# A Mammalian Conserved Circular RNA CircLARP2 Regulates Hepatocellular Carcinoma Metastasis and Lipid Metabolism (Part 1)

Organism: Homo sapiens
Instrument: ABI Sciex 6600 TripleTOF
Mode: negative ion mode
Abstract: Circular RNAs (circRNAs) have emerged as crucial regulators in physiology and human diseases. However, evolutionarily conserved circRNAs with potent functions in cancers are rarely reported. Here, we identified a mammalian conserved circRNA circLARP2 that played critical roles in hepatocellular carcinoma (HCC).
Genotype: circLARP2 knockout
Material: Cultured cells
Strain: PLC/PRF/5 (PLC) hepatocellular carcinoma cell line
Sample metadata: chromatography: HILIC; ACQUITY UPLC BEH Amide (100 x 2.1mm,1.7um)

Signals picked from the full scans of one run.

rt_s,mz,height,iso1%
56,500.8468,4.1e5,-
56,242.1768,3.5e5,12
56,364.8709,2.7e5,-
56,432.8586,2.5e5,-
56,516.8204,1.7e5,-
56,558.8052,1.4e5,-
57,249.0235,1.6e5,-
57,574.7798,1.0e5,-
57,422.8300,9.5e4,-
58,299.1000,5.3e5,12
58,232.0444,3.4e5,10
58,345.1058,2.6e5,-
59,263.8786,2.6e5,-
59,265.8763,1.9e5,-
61,374.2465,1.1e6,22
61,420.2523,4.4e5,24
61,488.2401,1.4e5,29
65,304.0484,8.4e5,13
65,223.0289,1.3e5,-
66,239.0605,9.4e4,-
67,293.1771,1.1e6,18
67,236.1060,5.4e5,13
67,221.1553,3.4e5,17
67,220.1473,2.7e5,-
67,361.1649,1.8e5,-
67,297.1542,1.5e5,21
67,497.3506,1.3e5,20
67,239.0724,1.1e5,-
67,333.1368,9.5e4,-
68,301.1603,1.1e6,14
68,239.1295,4.1e5,12
68,267.1725,3.8e5,12
68,369.1480,2.3e5,16
68,244.1384,1.6e5,-
68,359.1194,1.0e5,-
69,387.1529,2.2e5,-
69,390.2417,1.2e5,-
69,312.1264,1.1e5,-
70,341.1471,5.1e5,19
70,248.0096,1.1e5,-
70,277.1853,1.0e5,-
71,309.1741,9.7e4,-
72,311.1700,4.6e5,19
72,666.0626,1.6e5,50
72,388.1568,1.3e5,22
74,315.1762,2.2e5,-
74,434.2387,1.6e5,33
75,619.2915,3.5e5,34
75,568.2704,9.9e4,-
75,360.2230,9.7e4,21
75,555.2749,9.3e4,30
76,329.1563,1.1e5,26
78,586.3177,1.8e5,36
78,410.2389,1.2e5,27
79,345.1334,1.3e5,-
79,291.2012,1.2e5,-
79,386.2386,1.2e5,24
80,277.1455,4.6e5,20
80,462.8814,1.1e5,-
80,398.2676,1.0e5,28
81,293.1804,6.3e5,14
81,498.2648,4.4e5,25
81,526.2599,1.1e5,34
81,343.1718,1.1e5,-
81,595.2911,1.1e5,-
82,325.1856,5.7e5,19
82,427.2868,1.5e5,26
84,227.2020,1.7e5,-
84,305.2166,1.4e5,-
84,248.1663,1.2e5,-
85,512.3011,7.6e5,28
85,452.2801,3.3e5,28
85,222.0500,1.3e5,-
85,224.8039,1.3e5,-
86,680.3205,2.2e5,-
86,640.3281,1.9e5,49
86,748.3085,1.3e5,37
86,367.2169,1.0e5,-
87,552.3114,5.8e5,30
87,253.2179,2.2e5,-
88,621.3066,5.5e5,34
88,566.3120,2.0e5,42
88,378.2874,1.3e5,-
88,728.2424,1.3e5,-
89,606.3048,4.0e5,25
89,660.2560,3.3e5,26
89,571.2910,2.1e5,47
89,654.2382,1.9e5,-
89,722.2256,1.8e5,-
89,616.3279,1.6e5,-
89,582.2389,1.5e5,-
89,215.8688,1.4e5,-
90,592.2680,8.6e5,27
90,362.2383,3.5e5,29
90,620.2631,2.1e5,33
90,674.2926,2.0e5,30
90,221.1550,1.8e5,-
90,327.2341,1.6e5,-
90,790.2139,1.3e5,-
90,742.2838,1.3e5,-
